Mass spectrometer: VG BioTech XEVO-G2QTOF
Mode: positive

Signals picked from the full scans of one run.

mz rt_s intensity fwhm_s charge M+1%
133.068 183 4.6e2 1 - -
139.041 184 3.6e2 1 - -
278.166 184 8.6e2 1 - -
278.171 184 6.3e2 1 - -
184.114 184 8.5e2 1 - -
186.952 184 4.6e2 1 - -
161.058 184 8.0e2 2 - -
254.107 184 4.3e2 1 - -
415.155 184 3.6e2 1 - -
114.091 184 3.3e2 1 - -
235.075 185 3.4e2 2 - -
370.120 185 7.8e2 1 - -
253.113 185 7.4e2 1 - -
186.957 185 3.6e2 1 - -
249.088 185 7.7e2 1 - -
162.039 185 4.2e2 1 - -
254.104 185 3.6e2 1 - -
368.107 186 3.3e2 1 - -
190.052 186 4.4e2 2 - -
498.161 186 7.4e2 1 1 30
817.175 186 6.6e2 1 - -
149.074 186 3.4e2 2 - -
190.055 186 5.5e2 1 1 16
502.986 186 5.3e2 2 - -
498.178 186 6.5e2 1 - -
239.050 186 5.9e2 2 - -
367.097 186 3.2e2 1 - -
371.107 186 3.9e2 3 - -
449.071 186 3.4e2 1 - -
817.165 187 7.3e2 2 - -
498.169 187 6.8e2 1 1 44
155.061 187 3.8e2 2 - -
336.118 187 4.1e2 2 - -
205.041 187 3.6e2 2 - -
162.036 187 5.2e2 1 - -
259.122 187 4.4e2 1 - -
351.100 187 3.5e2 1 - -
818.175 187 3.2e2 1 - -
502.992 187 4.5e2 1 - -
174.041 187 4.1e2 2 - -
239.043 187 3.5e2 1 - -
156.070 187 3.3e2 1 - -
612.155 187 6.1e2 1 - -
162.038 187 5.2e2 2 - -
758.240 188 6.1e2 2 - -
303.051 189 3.2e2 2 - -
169.979 189 3.5e2 3 - -
154.988 190 3.3e2 2 - -
450.105 190 4.5e2 3 - -
450.117 190 3.5e2 1 - -
758.244 190 3.7e2 1 - -
110.019 191 3.4e2 2 - -
1138.308 191 6.8e2 0 - -
186.956 191 7.8e2 6 - -
1155.319 191 3.3e2 1 - -
611.151 191 4.8e2 1 1 50
154.990 191 3.4e2 3 - -
169.977 192 4.9e2 7 - -
1155.310 193 3.5e2 1 - -
277.169 193 3.5e2 1 - -
128.950 194 3.9e2 4 - -
182.987 194 3.6e2 1 - -
154.990 194 3.9e2 1 - -
975.242 195 4.9e2 1 1 40
110.020 195 3.3e2 3 - -
1139.274 195 5.9e2 1 - -
128.952 195 3.6e2 2 - -
369.121 195 8.9e2 2 - -
458.052 195 7.4e2 1 - -
193.052 195 4.1e2 3 - -
440.149 195 7.7e2 1 - -
137.058 195 3.4e2 2 - -
1155.307 195 3.2e2 1 1 49
211.062 195 6.7e2 2 - -
450.201 195 3.6e2 1 - -
119.053 195 3.2e2 1 - -
186.957 196 6.6e2 2 - -
169.977 196 4.9e2 2 - -
182.986 196 3.9e2 3 - -
369.118 196 8.4e2 1 - -
443.091 196 7.3e2 1 - -
427.117 196 4.8e2 1 - -
441.150 196 3.3e2 0 - -
193.048 196 3.2e2 1 - -
208.071 196 3.6e2 1 - -
119.049 196 3.5e2 1 - -
128.950 196 3.2e2 1 - -
579.165 196 4.4e2 1 - -
598.182 197 5.4e2 0 1 30
1481.471 197 3.6e2 1 1 121
422.148 197 3.4e2 1 - -
1139.323 197 4.1e2 2 - -
110.021 197 3.2e2 0 - -
579.171 198 9.0e2 3 1 32
1481.442 198 6.8e2 2 1 78
648.081 198 6.5e2 1 1 45
128.952 198 5.3e2 1 - -
744.227 198 4.9e2 4 - -
794.137 198 4.0e2 3 1 77
1138.326 198 4.7e2 1 - -
186.957 199 6.9e2 3 - -
1137.321 199 7.1e2 1 - -
169.977 199 4.5e2 4 - -
289.069 199 3.8e2 1 - -
517.085 200 5.5e2 2 - -
169.979 200 5.4e2 1 - -
130.966 200 5.0e2 3 - -
743.226 200 4.8e2 1 - -
182.987 200 4.1e2 2 - -
596.186 200 5.9e2 1 - -
517.107 200 3.6e2 1 - -
369.110 200 6.0e2 1 - -
128.951 200 4.5e2 1 - -
517.094 200 7.1e2 2 - -
369.123 201 8.0e2 1 - -
521.207 201 3.2e2 2 - -
186.954 201 5.1e2 1 - -
161.061 201 7.5e2 2 - -
226.081 201 6.5e2 1 - -
163.076 201 4.8e2 2 - -
279.092 201 3.2e2 0 - -
409.116 201 3.2e2 1 - -
293.111 202 4.8e2 1 - -
608.154 202 4.4e2 1 - -
414.088 202 4.3e2 1 - -
325.113 202 5.2e2 1 - -
293.117 202 5.2e2 1 - -
163.062 202 3.2e2 1 - -
665.115 202 5.3e2 1 - -
119.049 202 5.0e2 1 - -
131.050 202 4.5e2 2 - -
369.118 202 8.2e2 4 - -
607.151 202 5.4e2 1 2 46
331.125 202 3.9e2 1 - -
192.045 202 3.3e2 1 - -
176.042 202 9.0e2 1 - -
177.054 202 5.4e2 3 - -
182.990 202 3.3e2 1 - -
192.041 202 3.2e2 3 - -
450.114 202 3.8e2 1 - -
414.088 203 6.3e2 1 - -
387.131 203 5.2e2 2 - -
378.029 203 6.8e2 1 - -
596.164 203 6.6e2 1 - -
386.121 203 8.8e2 3 - -
404.158 203 3.3e2 1 - -
440.030 203 4.8e2 1 - -
147.047 203 7.7e2 1 - -
1257.326 203 6.3e2 1 - -
182.988 203 3.5e2 1 - -
386.116 204 4.5e2 1 - -
147.040 204 3.6e2 1 - -
425.091 204 9.1e2 1 - -
440.048 204 7.7e2 1 - -
308.113 204 5.8e2 1 - -
369.113 204 5.1e2 1 - -
409.115 204 3.5e2 1 - -
596.167 204 5.7e2 1 - -
169.976 204 5.7e2 6 - -
308.122 204 3.4e2 1 - -
425.078 205 4.2e2 1 - -
182.985 205 6.3e2 4 - -
130.967 205 5.5e2 3 - -
308.114 205 5.3e2 1 - -
1259.342 205 4.3e2 2 - -
147.041 205 5.3e2 1 - -
179.068 205 4.0e2 1 - -
1259.361 206 8.7e2 2 - -
207.137 206 6.7e2 2 - -
189.129 206 4.1e2 1 - -
207.140 206 6.5e2 3 - -
355.183 206 3.3e2 2 - -
373.130 206 3.5e2 1 - -
186.956 207 8.0e2 3 - -
154.990 207 3.7e2 2 - -
595.181 207 3.2e2 1 - -
177.054 207 5.2e2 1 - -
175.119 207 4.8e2 1 - -
128.951 207 4.7e2 2 - -
209.154 207 4.4e2 2 - -
182.065 207 7.2e2 2 - -
355.120 207 6.8e2 1 - -
422.173 207 5.0e2 1 - -
175.112 207 3.4e2 2 - -
325.107 207 3.2e2 2 - -
741.223 208 3.5e2 3 1 39
355.115 208 5.8e2 2 - -
422.158 208 5.1e2 1 - -
863.189 208 3.6e2 1 1 55
174.095 208 9.1e2 2 1 18
155.070 208 7.4e2 1 - -
341.145 208 6.4e2 1 - -
166.062 208 5.1e2 1 - -
243.090 208 4.7e2 1 - -
422.168 208 7.2e2 2 - -
613.155 208 4.6e2 1 - -
301.040 208 3.5e2 1 - -
427.121 208 8.2e2 3 1 28
323.127 208 4.3e2 2 - -
193.052 208 3.6e2 2 - -
427.128 208 5.7e2 1 - -
175.073 208 5.6e2 1 - -
459.058 208 5.5e2 1 - -
614.150 208 3.2e2 2 - -
1258.342 208 8.9e2 1 - -
303.050 208 7.3e2 2 - -
119.050 208 6.2e2 2 - -
166.057 208 3.7e2 2 - -
450.199 209 5.1e2 3 - -
123.045 209 3.8e2 2 - -
95.049 209 3.6e2 2 - -
175.077 209 6.1e2 1 - -
226.080 209 8.4e2 3 - -
111.020 209 3.3e2 1 - -
613.169 209 8.9e2 2 - -
208.069 209 9.1e2 3 1 15
169.978 209 4.4e2 4 - -
459.065 209 3.6e2 1 - -
427.134 209 3.9e2 1 - -
224.070 209 5.2e2 3 - -
397.163 209 4.0e2 1 - -
1330.333 209 3.1e2 1 - -
186.956 210 7.5e2 4 - -
1257.333 210 5.8e2 1 - -
1329.338 210 4.8e2 2 - -
175.074 210 4.0e2 1 - -
1359.341 210 3.6e2 2 - -
1329.310 210 3.5e2 1 - -
440.039 210 3.2e2 1 - -
355.111 210 5.0e2 1 - -
182.985 210 4.4e2 1 - -
1330.358 210 3.5e2 1 - -
239.063 210 4.0e2 0 - -
238.067 210 3.6e2 1 - -
110.022 210 3.4e2 2 - -
177.056 211 6.2e2 2 - -
177.079 211 4.3e2 1 - -
397.174 211 3.5e2 1 - -
130.964 211 3.2e2 1 - -
239.066 211 5.2e2 2 - -
137.057 211 3.3e2 1 - -
219.061 211 5.7e2 1 1 24
219.066 212 4.3e2 1 - -
269.057 212 4.1e2 1 - -
193.048 212 3.3e2 1 - -
397.163 212 4.8e2 2 - -
311.130 212 4.3e2 1 - -
208.064 212 3.3e2 1 - -
354.119 212 5.1e2 1 - -
189.125 212 4.2e2 1 - -
323.128 212 3.8e2 1 - -
161.083 212 4.4e2 1 - -
111.020 213 3.4e2 2 - -
149.098 213 5.7e2 2 - -
161.131 213 4.2e2 1 - -
208.072 213 3.4e2 1 - -
163.111 213 4.3e2 2 - -
1181.315 213 4.8e2 1 - -
311.127 213 4.5e2 2 - -
189.128 213 6.9e2 2 - -
1346.392 213 8.3e2 1 - -
191.142 213 4.9e2 2 - -
1359.333 213 3.6e2 1 - -
209.153 213 7.3e2 1 - -
161.135 213 4.4e2 1 - -
617.616 213 3.3e2 1 - -
425.155 213 3.2e2 1 - -
238.069 213 4.4e2 1 - -
1376.332 213 3.7e2 1 - -
128.953 213 3.3e2 2 - -
339.110 214 6.2e2 1 - -
135.117 214 5.6e2 1 - -
215.074 214 4.7e2 3 - -
1183.295 214 3.2e2 1 - -
1375.342 214 8.1e2 2 - -
130.968 214 3.5e2 1 - -
379.090 214 3.3e2 1 - -
339.105 214 6.0e2 1 - -
208.139 214 3.9e2 1 - -
433.109 214 3.7e2 2 - -
321.097 214 4.8e2 1 - -
182.987 214 5.1e2 2 - -
1376.312 214 4.2e2 1 - -
757.210 214 4.1e2 1 - -
1359.358 214 4.9e2 1 - -
182.983 214 4.3e2 1 - -
1360.318 214 3.2e2 1 1 48
321.091 215 3.6e2 1 - -
1341.363 215 8.2e2 1 1 97
757.223 215 6.1e2 1 - -
379.098 215 4.8e2 2 - -
130.966 215 4.0e2 3 - -
843.197 215 3.3e2 2 - -
171.992 215 3.3e2 0 - -
1359.342 215 7.3e2 1 1 66
492.145 215 4.7e2 1 - -
699.134 215 4.7e2 1 - -
321.104 215 3.3e2 1 - -
1376.345 215 7.8e2 3 - -
492.158 215 3.4e2 1 - -
1374.337 215 4.0e2 1 - -
321.098 215 5.6e2 1 - -
1375.373 216 5.3e2 3 - -
1375.309 216 4.5e2 1 - -
698.642 216 3.6e2 2 2 78
1375.342 216 7.6e2 2 - -
1373.345 216 8.8e2 1 - -
154.990 216 3.9e2 2 - -
617.610 216 5.2e2 2 - -
698.623 216 3.3e2 0 - -
699.639 216 3.3e2 0 - -
321.103 216 5.9e2 1 - -
1376.322 216 3.4e2 3 - -
618.105 216 3.3e2 1 - -
169.978 217 4.7e2 1 - -
146.059 217 5.7e2 1 - -
1182.317 217 4.3e2 1 1 44
197.116 217 4.0e2 1 - -
177.055 217 3.5e2 1 - -
171.993 217 3.4e2 0 - -
1374.362 217 9.4e2 2 - -
1342.356 217 3.4e2 1 - -
1181.281 218 4.0e2 1 - -
211.131 218 3.3e2 2 - -
1095.309 218 3.2e2 1 - -
339.102 218 7.2e2 0 - -
169.978 218 4.8e2 1 - -
110.020 218 4.4e2 2 - -
1374.380 218 3.4e2 2 - -
1373.349 218 7.6e2 1 - -
1346.362 218 6.1e2 1 - -
354.123 218 4.6e2 2 1 39
354.116 219 6.6e2 2 - -
208.070 219 5.6e2 2 - -
237.191 219 5.5e2 2 - -
130.964 219 3.4e2 2 - -
179.036 220 3.4e2 3 - -
163.039 220 9.4e2 3 - -
209.045 220 9.4e2 3 - -
209.154 221 5.6e2 3 - -
182.983 221 4.0e2 3 - -
326.063 221 7.8e2 2 - -
303.134 221 5.9e2 2 - -
180.043 221 3.4e2 1 - -
104.033 221 4.2e2 1 - -
326.068 221 4.0e2 1 - -
154.084 221 3.2e2 1 - -
104.035 221 5.8e2 1 - -
889.239 222 4.2e2 1 - -
648.063 222 4.6e2 2 - -
918.126 222 3.5e2 1 1 51
648.082 222 6.8e2 2 - -
173.100 222 5.2e2 2 - -
436.116 222 3.4e2 1 - -
598.169 222 6.0e2 2 1 35
1343.350 223 6.4e2 2 - -
633.128 223 3.6e2 1 - -
325.053 223 3.3e2 1 - -
162.056 223 6.3e2 0 - -
1344.333 223 3.4e2 1 - -
890.239 223 4.0e2 1 1 44
288.064 223 3.4e2 1 - -
1344.371 224 4.1e2 0 - -
339.110 224 4.2e2 2 - -
889.216 224 3.7e2 1 - -
648.079 224 7.2e2 1 - -
1343.307 224 4.1e2 1 - -
451.117 224 3.8e2 1 - -
1344.354 224 3.2e2 1 - -
443.295 224 7.1e2 2 - -
889.240 224 7.7e2 1 - -
163.037 224 3.6e2 1 - -
1361.359 225 3.6e2 1 - -
1343.360 225 6.4e2 1 - -
235.184 225 3.7e2 1 - -
231.051 225 5.8e2 2 - -
889.254 225 5.1e2 1 - -
130.967 225 4.8e2 3 - -
163.042 225 3.1e2 2 - -
303.056 225 4.4e2 2 - -
317.063 225 5.9e2 1 - -
193.089 225 3.7e2 1 - -
597.163 225 3.5e2 2 - -
627.184 226 9.1e2 1 - -
597.182 226 6.5e2 1 - -
975.250 226 4.5e2 1 - -
154.991 226 4.1e2 3 - -
627.178 226 8.0e2 1 1 26
251.094 226 4.3e2 1 - -
251.089 227 3.6e2 1 - -
109.028 227 3.3e2 1 - -
130.965 227 4.8e2 1 - -
172.099 227 4.5e2 1 - -
741.238 227 3.2e2 1 1 47
741.223 227 5.8e2 2 - -
127.041 228 5.8e2 1 - -
626.168 228 7.5e2 1 - -
172.096 228 4.3e2 1 - -
595.183 228 5.2e2 1 - -
611.169 228 3.8e2 1 - -
